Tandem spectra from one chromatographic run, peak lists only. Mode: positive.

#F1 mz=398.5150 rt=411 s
x=157.070 y=38
x=253.177 y=50
x=254.084 y=24
x=255.238 y=21
x=303.087 y=100
x=320.805 y=34
x=321.110 y=82
x=322.053 y=33
x=327.346 y=24
x=333.112 y=38
x=356.013 y=26
x=363.129 y=28
x=379.192 y=42
x=380.392 y=29
x=380.833 y=27
x=381.101 y=50
x=382.225 y=47
x=384.272 y=28

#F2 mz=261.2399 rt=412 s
x=121.101 y=80
x=123.072 y=28
x=131.062 y=20
x=133.123 y=27
x=135.095 y=14
x=145.029 y=14
x=161.067 y=14
x=167.013 y=17
x=171.133 y=20
x=173.088 y=33
x=175.059 y=20
x=183.106 y=16
x=189.106 y=20
x=199.113 y=31
x=201.117 y=100
x=203.116 y=42
x=241.110 y=83
x=243.143 y=46

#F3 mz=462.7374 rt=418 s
x=303.087 y=7
x=327.143 y=7
x=343.142 y=19
x=344.157 y=5
x=345.127 y=100
x=346.122 y=20
x=417.186 y=13
x=418.119 y=2
x=419.220 y=2

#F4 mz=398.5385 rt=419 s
x=164.977 y=17
x=169.048 y=15
x=231.069 y=23
x=241.104 y=15
x=253.250 y=19
x=268.163 y=14
x=285.206 y=15
x=316.835 y=17
x=323.022 y=16
x=339.118 y=20
x=351.031 y=15
x=362.231 y=18
x=379.194 y=100
x=379.958 y=19
x=380.148 y=22
x=380.371 y=15
x=380.833 y=29
x=381.150 y=21

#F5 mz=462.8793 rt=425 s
x=249.044 y=4
x=301.128 y=3
x=303.073 y=4
x=327.139 y=13
x=343.138 y=56
x=344.141 y=13
x=345.131 y=100
x=346.100 y=18
x=347.129 y=25
x=401.143 y=3
x=417.203 y=17
x=418.176 y=7
x=419.220 y=11
x=425.320 y=5
x=425.989 y=3
x=427.022 y=3
x=443.263 y=6
x=445.310 y=8

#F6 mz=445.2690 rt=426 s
x=201.068 y=12
x=223.045 y=43
x=267.036 y=100
x=268.001 y=11
x=269.080 y=7
x=285.125 y=6
x=307.151 y=6
x=327.128 y=15
x=329.170 y=17
x=341.129 y=11
x=385.147 y=6
x=401.141 y=10
x=407.221 y=10
x=409.054 y=14
x=409.245 y=6
x=425.201 y=23
x=426.281 y=7
x=427.184 y=22

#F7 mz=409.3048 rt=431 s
x=145.115 y=19
x=147.176 y=7
x=161.115 y=28
x=171.100 y=13
x=175.121 y=20
x=185.103 y=49
x=187.142 y=8
x=203.106 y=29
x=209.022 y=9
x=227.185 y=37
x=245.199 y=9
x=247.140 y=6
x=255.116 y=7
x=273.134 y=100
x=274.132 y=10
x=291.115 y=81
x=309.201 y=17
x=391.254 y=17

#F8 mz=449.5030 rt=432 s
x=269.210 y=7
x=331.099 y=6
x=387.228 y=100
x=388.231 y=21
x=389.188 y=3
x=405.206 y=15
x=406.170 y=3
x=431.210 y=11
x=432.217 y=3
x=433.169 y=6

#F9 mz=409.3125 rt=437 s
x=161.147 y=31
x=162.063 y=19
x=171.098 y=16
x=185.091 y=49
x=203.172 y=28
x=227.170 y=54
x=245.111 y=15
x=265.150 y=15
x=267.066 y=16
x=273.109 y=100
x=283.160 y=32
x=291.113 y=77
x=295.182 y=12
x=309.103 y=12
x=373.127 y=18
x=389.306 y=22
x=390.244 y=27
x=391.225 y=66

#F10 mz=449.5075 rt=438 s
x=259.173 y=11
x=261.162 y=22
x=263.131 y=5
x=269.198 y=6
x=271.142 y=4
x=287.119 y=16
x=305.109 y=20
x=307.197 y=5
x=331.149 y=13
x=332.167 y=4
x=387.237 y=100
x=388.201 y=24
x=389.170 y=4
x=405.240 y=23
x=415.174 y=6
x=431.180 y=22
x=432.218 y=5
x=433.177 y=14

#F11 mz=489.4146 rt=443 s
x=251.068 y=26
x=283.071 y=2
x=327.118 y=4
x=343.078 y=7
x=344.072 y=3
x=345.130 y=100
x=346.137 y=20
x=347.111 y=2
x=427.215 y=3
x=471.139 y=5

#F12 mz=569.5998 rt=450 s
x=353.158 y=15
x=354.140 y=3
x=509.281 y=100
x=510.235 y=34
x=511.277 y=6

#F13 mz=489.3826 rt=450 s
x=251.046 y=16
x=343.131 y=100
x=344.149 y=42
x=345.112 y=66
x=346.165 y=14
x=347.174 y=4
x=427.151 y=4
x=429.153 y=54
x=430.164 y=14
x=445.179 y=17
x=446.282 y=3
x=452.148 y=3
x=459.163 y=3
x=469.203 y=4
x=470.239 y=7
x=471.181 y=7
x=472.234 y=4
x=473.225 y=4

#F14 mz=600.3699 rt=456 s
x=271.035 y=10
x=305.007 y=13
x=334.107 y=12
x=350.084 y=12
x=352.088 y=52
x=368.076 y=100
x=369.102 y=20
x=432.092 y=14
x=436.023 y=48
x=437.075 y=21
x=463.219 y=15
x=483.987 y=16
x=521.082 y=38
x=532.060 y=14
x=537.019 y=13
x=539.098 y=31
x=565.197 y=11
x=583.199 y=10

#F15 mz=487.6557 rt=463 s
x=167.035 y=4
x=281.081 y=3
x=287.182 y=3
x=325.064 y=3
x=327.162 y=6
x=328.106 y=4
x=343.126 y=100
x=344.117 y=12
x=345.151 y=9
x=409.139 y=6
x=427.159 y=36
x=429.170 y=4
x=443.159 y=18
x=444.113 y=7
x=468.143 y=4
x=469.095 y=5
x=470.216 y=3
x=471.169 y=6

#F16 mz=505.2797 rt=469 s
x=201.131 y=5
x=251.032 y=29
x=283.129 y=5
x=289.111 y=5
x=343.140 y=37
x=344.181 y=7
x=345.138 y=100
x=346.148 y=15
x=347.130 y=13
x=389.177 y=4
x=443.189 y=16
x=444.130 y=5
x=445.202 y=19
x=459.213 y=15
x=461.206 y=6
x=469.249 y=10
x=485.141 y=5
x=487.136 y=6

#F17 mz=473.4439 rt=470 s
x=166.977 y=15
x=312.992 y=7
x=329.142 y=67
x=330.176 y=11
x=408.219 y=6
x=411.193 y=100
x=412.163 y=21
x=413.172 y=14
x=415.112 y=6
x=428.067 y=36
x=429.186 y=61
x=430.195 y=22
x=431.141 y=7
x=436.177 y=8
x=437.122 y=9
x=455.271 y=22
x=456.013 y=6
x=457.144 y=8

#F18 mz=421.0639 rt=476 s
x=135.113 y=2
x=257.151 y=18
x=258.106 y=6
x=259.128 y=19
x=260.178 y=3
x=301.155 y=3
x=303.115 y=100
x=304.146 y=14
x=321.110 y=3
x=401.145 y=2

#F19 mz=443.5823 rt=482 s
x=247.133 y=2
x=281.123 y=11
x=283.123 y=7
x=325.114 y=6
x=327.128 y=39
x=399.210 y=100
x=400.247 y=22
x=401.208 y=96
x=425.275 y=6

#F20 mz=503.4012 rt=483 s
x=281.144 y=2
x=327.139 y=2
x=343.117 y=100
x=344.110 y=25
x=345.115 y=8
x=441.169 y=2
x=443.181 y=22
x=444.178 y=4
x=445.118 y=3
x=459.145 y=13
x=460.122 y=3
x=485.199 y=3

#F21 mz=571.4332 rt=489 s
x=305.090 y=10
x=349.071 y=89
x=350.064 y=14
x=351.061 y=4
x=393.076 y=100
x=394.073 y=16
x=395.074 y=5
x=409.220 y=6
x=427.120 y=42
x=428.166 y=14
x=429.326 y=5
x=445.259 y=6
x=455.137 y=10
x=510.247 y=4
x=527.150 y=26
x=534.984 y=4
x=536.059 y=4
x=553.153 y=6

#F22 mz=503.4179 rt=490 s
x=327.049 y=4
x=343.119 y=100
x=344.109 y=19
x=345.128 y=20
x=359.104 y=7
x=423.024 y=3
x=427.163 y=5
x=441.199 y=2
x=442.275 y=3
x=443.216 y=13
x=445.204 y=3
x=459.181 y=15
x=461.158 y=6
x=466.307 y=3
x=484.275 y=4
x=485.227 y=5
x=486.228 y=3
x=487.124 y=4

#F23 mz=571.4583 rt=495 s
x=349.077 y=43
x=383.185 y=100
x=384.194 y=25
x=385.195 y=51
x=393.066 y=75
x=394.107 y=13
x=409.175 y=42
x=410.201 y=16
x=427.144 y=28
x=453.131 y=54
x=454.107 y=27
x=455.191 y=17
x=527.177 y=28
x=528.232 y=12
x=535.153 y=45
x=536.143 y=17
x=552.296 y=18
x=553.102 y=24

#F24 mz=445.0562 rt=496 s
x=281.087 y=2
x=283.179 y=12
x=284.134 y=3
x=325.151 y=2
x=327.146 y=14
x=328.111 y=4
x=329.059 y=4
x=399.193 y=25
x=400.196 y=6
x=401.205 y=100
x=402.196 y=22
x=425.344 y=6
x=426.245 y=3

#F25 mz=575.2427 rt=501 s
x=269.141 y=17
x=270.176 y=4
x=313.157 y=5
x=387.225 y=100
x=388.201 y=24
x=389.112 y=2
x=403.313 y=3
x=413.171 y=5
x=414.280 y=3
x=431.205 y=29
x=432.230 y=8
x=449.172 y=4
x=457.147 y=33
x=458.138 y=7
x=530.266 y=3
x=531.227 y=22
x=532.196 y=5
x=557.156 y=3

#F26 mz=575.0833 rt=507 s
x=267.151 y=9
x=367.203 y=4
x=385.212 y=100
x=386.196 y=21
x=387.211 y=18
x=389.268 y=3
x=403.197 y=5
x=411.142 y=8
x=429.178 y=6
x=431.172 y=5
x=455.184 y=20
x=456.151 y=4
x=457.198 y=5
x=485.261 y=5
x=486.237 y=3
x=529.198 y=24
x=530.259 y=5
x=531.236 y=6

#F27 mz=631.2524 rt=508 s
x=283.155 y=16
x=377.086 y=46
x=425.229 y=21
x=426.221 y=9
x=427.225 y=12
x=443.186 y=100
x=444.162 y=21
x=453.122 y=38
x=454.260 y=11
x=471.144 y=48
x=472.052 y=10
x=487.134 y=6
x=569.225 y=12
x=571.187 y=6
x=587.198 y=26
x=588.215 y=6
x=613.173 y=57
x=614.121 y=16

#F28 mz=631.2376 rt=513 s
x=283.197 y=12
x=365.207 y=6
x=377.117 y=20
x=409.201 y=10
x=425.228 y=49
x=426.198 y=16
x=427.260 y=7
x=443.215 y=56
x=444.243 y=15
x=453.149 y=55
x=454.157 y=20
x=469.159 y=7
x=471.166 y=19
x=569.212 y=13
x=585.207 y=6
x=587.231 y=24
x=613.176 y=100
x=614.193 y=33

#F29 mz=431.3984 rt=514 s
x=161.140 y=13
x=167.020 y=5
x=199.106 y=7
x=223.150 y=6
x=241.168 y=10
x=245.070 y=4
x=269.081 y=10
x=287.138 y=100
x=288.118 y=15
x=303.148 y=5
x=305.141 y=26
x=306.193 y=8
x=311.142 y=5
x=385.184 y=10
x=395.200 y=5
x=413.175 y=52
x=414.146 y=11
x=415.142 y=13

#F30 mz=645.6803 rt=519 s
x=353.206 y=11
x=509.277 y=100
x=510.250 y=30
x=511.276 y=4

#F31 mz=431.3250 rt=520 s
x=143.104 y=3
x=161.116 y=8
x=181.175 y=4
x=199.057 y=8
x=223.139 y=7
x=241.059 y=4
x=269.134 y=9
x=287.104 y=100
x=288.081 y=18
x=305.127 y=35
x=313.187 y=4
x=315.042 y=3
x=395.098 y=3
x=396.081 y=3
x=412.316 y=8
x=413.178 y=49
x=414.133 y=15
x=415.107 y=13

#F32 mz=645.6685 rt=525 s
x=353.170 y=11
x=508.258 y=2
x=509.268 y=100
x=510.245 y=25
x=511.219 y=5

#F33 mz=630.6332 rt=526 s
x=281.144 y=32
x=282.128 y=6
x=425.207 y=14
x=441.207 y=100
x=442.224 y=23
x=443.239 y=19
x=444.157 y=5
x=453.154 y=5
x=469.152 y=58
x=470.102 y=12
x=471.151 y=10
x=569.163 y=11
x=585.203 y=22
x=586.130 y=5
x=587.188 y=5
x=611.145 y=4
x=613.167 y=19
x=614.200 y=5

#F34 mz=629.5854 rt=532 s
x=281.143 y=29
x=282.207 y=8
x=343.117 y=9
x=381.173 y=5
x=425.201 y=31
x=426.214 y=8
x=441.208 y=65
x=442.192 y=18
x=443.215 y=7
x=469.143 y=100
x=470.122 y=19
x=471.128 y=6
x=503.216 y=10
x=569.124 y=9
x=570.215 y=4
x=585.172 y=41
x=586.242 y=10
x=613.189 y=6

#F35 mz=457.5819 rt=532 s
x=269.160 y=42
x=270.072 y=9
x=279.136 y=24
x=281.032 y=6
x=297.099 y=100
x=298.074 y=20
x=299.244 y=21
x=314.072 y=8
x=329.207 y=5
x=363.860 y=5
x=397.170 y=22
x=398.279 y=11
x=413.228 y=6
x=421.178 y=7
x=438.316 y=23
x=439.228 y=50
x=440.160 y=27
x=441.187 y=57

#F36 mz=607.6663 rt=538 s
x=231.226 y=5
x=241.168 y=10
x=259.152 y=17
x=260.314 y=4
x=277.212 y=100
x=278.181 y=21
x=279.199 y=6
x=293.171 y=6
x=295.196 y=86
x=296.216 y=14
x=313.209 y=5
x=413.351 y=4
x=431.209 y=4
x=453.299 y=4
x=571.362 y=25
x=572.443 y=8
x=589.319 y=58
x=590.349 y=18

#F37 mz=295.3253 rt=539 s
x=111.131 y=3
x=123.142 y=5
x=135.180 y=4
x=139.120 y=4
x=149.152 y=4
x=157.087 y=13
x=161.173 y=6
x=163.169 y=3
x=165.120 y=3
x=173.128 y=3
x=175.104 y=8
x=179.134 y=6
x=231.197 y=5
x=241.159 y=10
x=249.224 y=3
x=259.180 y=12
x=277.193 y=100
x=278.177 y=10

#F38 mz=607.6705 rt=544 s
x=259.159 y=13
x=277.170 y=100
x=278.221 y=22
x=279.208 y=10
x=293.167 y=10
x=295.168 y=53
x=296.193 y=15
x=303.029 y=13
x=401.334 y=9
x=431.168 y=8
x=571.457 y=25
x=572.282 y=8
x=588.831 y=10
x=589.127 y=31
x=589.375 y=42
x=589.969 y=17
x=590.246 y=20
x=590.399 y=10

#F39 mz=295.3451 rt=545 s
x=123.125 y=4
x=145.131 y=5
x=147.100 y=3
x=149.104 y=4
x=151.127 y=5
x=157.070 y=15
x=161.076 y=10
x=163.176 y=4
x=165.126 y=4
x=173.111 y=3
x=175.056 y=9
x=179.157 y=8
x=231.120 y=5
x=241.139 y=10
x=249.193 y=4
x=259.164 y=16
x=277.186 y=100
x=278.192 y=11

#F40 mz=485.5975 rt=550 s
x=281.146 y=15
x=282.146 y=2
x=283.130 y=3
x=325.130 y=13
x=326.110 y=2
x=425.198 y=3
x=441.210 y=100
x=442.180 y=30
x=443.200 y=34

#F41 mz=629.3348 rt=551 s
x=409.147 y=72
x=410.149 y=33
x=425.210 y=21
x=441.217 y=48
x=443.203 y=100
x=453.154 y=68
x=454.091 y=20
x=469.142 y=53
x=485.148 y=76
x=486.160 y=19
x=487.223 y=60
x=569.212 y=20
x=597.130 y=99
x=598.082 y=32
x=599.133 y=24
x=611.223 y=44
x=612.253 y=28
x=613.193 y=39

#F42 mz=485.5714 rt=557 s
x=183.020 y=2
x=281.120 y=13
x=282.171 y=5
x=283.145 y=4
x=325.135 y=25
x=326.107 y=3
x=327.112 y=13
x=370.016 y=3
x=371.097 y=2
x=395.969 y=3
x=396.964 y=3
x=413.422 y=3
x=427.200 y=5
x=441.213 y=100
x=442.195 y=16
x=443.200 y=44
x=466.213 y=3
x=467.141 y=5

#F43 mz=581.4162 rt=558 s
x=251.025 y=32
x=283.182 y=7
x=327.131 y=15
x=328.159 y=17
x=343.116 y=9
x=344.102 y=12
x=345.152 y=100
x=346.142 y=10
x=351.186 y=7
x=437.222 y=7
x=445.182 y=14
x=497.079 y=8
x=536.244 y=16
x=537.233 y=18
x=539.202 y=14
x=562.216 y=21
x=563.257 y=22
x=564.208 y=9

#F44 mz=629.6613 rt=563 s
x=183.093 y=10
x=243.090 y=13
x=261.174 y=20
x=279.198 y=88
x=280.162 y=22
x=297.164 y=100
x=298.206 y=17
x=453.206 y=12
x=454.457 y=11
x=469.287 y=11
x=575.314 y=31
x=592.954 y=19
x=593.440 y=42
x=594.408 y=26
x=597.090 y=20
x=598.204 y=9
x=611.426 y=68
x=612.324 y=34

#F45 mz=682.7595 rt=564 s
x=351.132 y=21
x=352.119 y=24
x=369.088 y=46
x=370.197 y=17
x=385.067 y=27
x=398.086 y=35
x=399.108 y=17
x=415.057 y=16
x=509.158 y=17
x=522.206 y=40
x=524.247 y=18
x=526.126 y=24
x=527.168 y=100
x=528.193 y=42
x=538.165 y=26
x=540.161 y=17
x=663.241 y=20
x=664.388 y=24

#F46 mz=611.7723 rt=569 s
x=183.165 y=26
x=184.178 y=3
x=233.188 y=21
x=234.194 y=3
x=243.145 y=13
x=244.181 y=4
x=251.257 y=10
x=261.202 y=21
x=262.126 y=4
x=279.207 y=100
x=280.196 y=15
x=297.178 y=28
x=298.249 y=5
x=453.335 y=6
x=575.342 y=11
x=593.396 y=51
x=594.155 y=4
x=594.408 y=15

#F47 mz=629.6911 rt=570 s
x=251.301 y=5
x=261.211 y=5
x=279.180 y=32
x=280.196 y=5
x=295.182 y=7
x=297.219 y=29
x=298.253 y=4
x=423.386 y=7
x=453.143 y=7
x=453.350 y=6
x=469.318 y=6
x=575.426 y=9
x=576.538 y=4
x=593.369 y=34
x=594.390 y=10
x=610.964 y=4
x=611.401 y=100
x=612.378 y=36

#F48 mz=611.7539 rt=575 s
x=183.178 y=19
x=233.266 y=20
x=243.119 y=15
x=251.065 y=7
x=261.191 y=26
x=279.221 y=100
x=280.171 y=11
x=297.246 y=34
x=425.180 y=40
x=433.165 y=9
x=453.253 y=20
x=454.158 y=8
x=569.231 y=13
x=575.228 y=12
x=591.969 y=7
x=593.446 y=75
x=594.199 y=13
x=594.442 y=21

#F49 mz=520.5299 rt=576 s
x=184.045 y=100
x=185.070 y=8
x=502.312 y=83
x=503.323 y=24
x=504.326 y=3

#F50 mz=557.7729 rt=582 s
x=299.334 y=10
x=349.272 y=11
x=371.246 y=100
x=383.267 y=11
x=387.385 y=12
x=406.340 y=8
x=415.252 y=18
x=423.308 y=14
x=429.345 y=11
x=445.361 y=8
x=451.335 y=9
x=473.363 y=15
x=503.502 y=23
x=521.400 y=79
x=522.441 y=31
x=539.396 y=69
x=540.357 y=31
x=541.426 y=9

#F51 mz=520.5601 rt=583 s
x=184.068 y=33
x=431.269 y=4
x=502.315 y=100
x=503.281 y=31
x=504.297 y=4

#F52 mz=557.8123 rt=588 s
x=169.119 y=4
x=187.114 y=3
x=228.895 y=2
x=229.120 y=2
x=337.186 y=3
x=369.188 y=2
x=371.229 y=100
x=415.218 y=23
x=441.267 y=6
x=493.059 y=3
x=497.159 y=2
x=515.228 y=4
x=521.334 y=2
x=527.145 y=3
x=538.253 y=7
x=539.343 y=11
x=540.306 y=7
x=541.355 y=8

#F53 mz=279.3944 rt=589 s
x=109.119 y=29
x=121.084 y=58
x=135.062 y=37
x=137.127 y=36
x=149.110 y=54
x=159.111 y=33
x=163.118 y=28
x=167.060 y=28
x=173.061 y=24
x=177.087 y=49
x=181.088 y=32
x=187.137 y=23
x=191.088 y=35
x=208.108 y=100
x=209.151 y=54
x=243.207 y=63
x=259.229 y=26
x=261.221 y=51

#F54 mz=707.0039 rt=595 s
x=281.163 y=37
x=282.181 y=5
x=425.135 y=8
x=469.140 y=55
x=470.144 y=16
x=501.232 y=22
x=517.211 y=100
x=518.240 y=30
x=519.223 y=58
x=520.214 y=14
x=563.194 y=23
x=569.239 y=8
x=570.095 y=5
x=661.186 y=14
x=663.295 y=10
x=687.214 y=7
x=689.201 y=30
x=690.213 y=10

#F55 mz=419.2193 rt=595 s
x=145.048 y=13
x=147.149 y=10
x=159.094 y=17
x=161.209 y=11
x=173.181 y=21
x=185.153 y=9
x=187.137 y=73
x=188.099 y=11
x=205.149 y=13
x=229.136 y=42
x=247.126 y=17
x=257.103 y=36
x=261.088 y=21
x=275.176 y=100
x=276.188 y=11
x=293.117 y=8
x=401.286 y=13
x=402.150 y=11

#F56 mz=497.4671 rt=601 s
x=251.092 y=5
x=269.096 y=38
x=270.163 y=2
x=339.139 y=4
x=377.223 y=12
x=378.263 y=2
x=393.223 y=8
x=437.251 y=100
x=438.266 y=28
x=439.208 y=3
x=478.254 y=2
x=479.233 y=3
x=480.307 y=4

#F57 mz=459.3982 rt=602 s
x=166.999 y=100
x=167.940 y=4
x=169.162 y=8
x=229.109 y=22
x=230.159 y=4
x=271.192 y=41
x=272.097 y=7
x=287.100 y=5
x=315.172 y=82
x=316.117 y=17
x=333.173 y=9
x=397.228 y=4
x=399.175 y=5
x=415.204 y=6
x=439.338 y=11
x=440.236 y=5
x=441.218 y=24
x=442.269 y=8

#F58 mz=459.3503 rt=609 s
x=166.899 y=27
x=167.049 y=21
x=175.147 y=10
x=271.168 y=100
x=272.163 y=15
x=313.023 y=8
x=315.170 y=83
x=316.164 y=13
x=337.181 y=10
x=345.053 y=8
x=371.325 y=9
x=415.199 y=14
x=417.366 y=9
x=423.225 y=8
x=440.327 y=17
x=441.199 y=78
x=442.343 y=48
x=443.217 y=35

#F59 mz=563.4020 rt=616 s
x=184.049 y=23
x=184.956 y=3
x=259.078 y=11
x=339.062 y=3
x=385.081 y=4
x=391.203 y=6
x=405.216 y=7
x=501.171 y=5
x=503.254 y=10
x=517.203 y=5
x=518.212 y=69
x=519.220 y=61
x=520.195 y=20
x=521.227 y=100
x=544.241 y=6
x=545.105 y=8
x=545.322 y=4
x=546.272 y=9

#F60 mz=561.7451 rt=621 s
x=319.118 y=19
x=399.185 y=13
x=401.399 y=15
x=405.311 y=15
x=413.381 y=21
x=417.274 y=18
x=419.356 y=28
x=431.363 y=41
x=432.371 y=13
x=433.438 y=26
x=445.341 y=23
x=449.352 y=53
x=517.210 y=97
x=518.194 y=32
x=525.469 y=100
x=526.522 y=23
x=543.464 y=93
x=544.477 y=32

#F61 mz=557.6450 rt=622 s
x=167.100 y=14
x=169.080 y=45
x=185.056 y=25
x=186.919 y=24
x=187.152 y=14
x=203.001 y=19
x=306.107 y=13
x=337.138 y=46
x=352.783 y=13
x=354.968 y=12
x=355.232 y=15
x=371.142 y=24
x=372.120 y=12
x=521.344 y=32
x=538.241 y=13
x=538.811 y=25
x=539.191 y=100
x=540.255 y=33

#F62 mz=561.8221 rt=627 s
x=259.048 y=7
x=281.146 y=12
x=283.215 y=5
x=325.110 y=7
x=413.350 y=7
x=431.312 y=10
x=445.448 y=5
x=449.340 y=6
x=501.210 y=5
x=517.214 y=35
x=518.180 y=15
x=519.221 y=100
x=525.453 y=19
x=526.425 y=9
x=542.282 y=7
x=543.351 y=22
x=544.319 y=14
x=545.273 y=8

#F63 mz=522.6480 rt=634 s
x=169.072 y=14
x=184.067 y=24
x=185.121 y=7
x=305.080 y=12
x=355.057 y=9
x=359.211 y=6
x=394.249 y=6
x=397.210 y=5
x=411.335 y=7
x=461.222 y=7
x=475.265 y=8
x=485.094 y=6
x=487.213 y=7
x=502.779 y=5
x=503.288 y=22
x=504.277 y=100
x=505.307 y=49
x=506.306 y=10

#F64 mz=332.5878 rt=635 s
x=240.273 y=100
x=241.268 y=11
x=271.193 y=11
x=272.163 y=3
x=273.148 y=2
x=310.679 y=2
x=313.240 y=4
x=315.137 y=4
x=316.772 y=2

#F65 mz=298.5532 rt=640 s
x=109.141 y=4
x=163.196 y=3
x=186.053 y=3
x=195.022 y=5
x=243.282 y=4
x=244.178 y=7
x=261.231 y=10
x=279.207 y=100
x=280.178 y=14
x=281.003 y=3

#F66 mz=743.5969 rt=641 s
x=337.141 y=25
x=345.110 y=17
x=355.179 y=31
x=371.046 y=24
x=413.134 y=37
x=521.170 y=19
x=523.330 y=53
x=539.147 y=43
x=573.221 y=100
x=574.157 y=30
x=581.275 y=62
x=582.242 y=16
x=707.290 y=25
x=723.179 y=27
x=723.362 y=31
x=724.348 y=37
x=725.308 y=95
x=726.346 y=69

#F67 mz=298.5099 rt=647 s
x=125.143 y=2
x=171.124 y=3
x=183.123 y=58
x=184.134 y=5
x=209.221 y=2
x=261.201 y=11
x=279.164 y=100
x=280.153 y=16
x=281.171 y=4

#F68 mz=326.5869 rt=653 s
x=147.122 y=2
x=149.191 y=5
x=161.053 y=4
x=164.994 y=3
x=186.204 y=100
x=201.085 y=3
x=216.897 y=2
x=231.133 y=7
x=232.241 y=2
x=249.163 y=23
x=266.213 y=10
x=284.292 y=17
x=308.259 y=11
x=309.253 y=7

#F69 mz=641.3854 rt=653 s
x=209.115 y=4
x=227.064 y=19
x=229.021 y=4
x=353.266 y=4
x=377.208 y=36
x=378.262 y=9
x=413.238 y=94
x=414.216 y=16
x=437.252 y=100
x=438.216 y=12
x=497.268 y=4
x=537.315 y=21
x=538.353 y=5
x=581.296 y=88
x=582.292 y=31
x=624.386 y=13
x=625.374 y=4
x=639.311 y=4

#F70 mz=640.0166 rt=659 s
x=251.098 y=3
x=297.106 y=12
x=377.279 y=13
x=378.203 y=3
x=411.209 y=22
x=412.169 y=5
x=437.233 y=64
x=438.238 y=15
x=465.209 y=9
x=466.173 y=3
x=525.236 y=100
x=526.221 y=29
x=527.228 y=4
x=535.330 y=10
x=536.341 y=3
x=579.289 y=34
x=580.272 y=8
x=621.256 y=4

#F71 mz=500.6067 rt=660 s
x=236.168 y=12
x=482.368 y=100
x=483.328 y=36
x=484.364 y=4

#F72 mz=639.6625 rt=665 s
x=251.057 y=5
x=297.158 y=13
x=377.231 y=18
x=411.269 y=33
x=437.226 y=72
x=438.263 y=16
x=525.216 y=100
x=526.273 y=32
x=527.268 y=6
x=535.333 y=6
x=579.259 y=34
x=580.329 y=10
x=581.264 y=9
x=593.429 y=33
x=594.374 y=8
x=621.260 y=6
x=622.389 y=36
x=623.430 y=9

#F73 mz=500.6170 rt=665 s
x=236.157 y=6
x=370.285 y=100
x=469.252 y=2
x=481.324 y=5
x=482.365 y=75
x=483.386 y=24
x=484.304 y=5

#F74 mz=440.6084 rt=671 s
x=135.106 y=2
x=145.071 y=5
x=147.054 y=4
x=148.039 y=7
x=163.067 y=100
x=164.074 y=7
x=169.035 y=2
x=173.047 y=28
x=174.064 y=3
x=187.052 y=6
x=191.063 y=4
x=203.057 y=2
x=211.019 y=5
x=395.236 y=3
x=405.171 y=4
x=421.318 y=3
x=422.340 y=22
x=423.266 y=7

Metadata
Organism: Fungi
Mass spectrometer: amaZon X
Study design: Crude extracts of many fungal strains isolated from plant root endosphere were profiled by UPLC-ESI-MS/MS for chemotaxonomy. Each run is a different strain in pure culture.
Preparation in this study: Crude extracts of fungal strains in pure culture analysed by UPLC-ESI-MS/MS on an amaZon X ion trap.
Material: crude extract of pure fungal culture
Method: UPLC-ESI-MS/MS, amaZon X
Setting: root endosphere isolate
Data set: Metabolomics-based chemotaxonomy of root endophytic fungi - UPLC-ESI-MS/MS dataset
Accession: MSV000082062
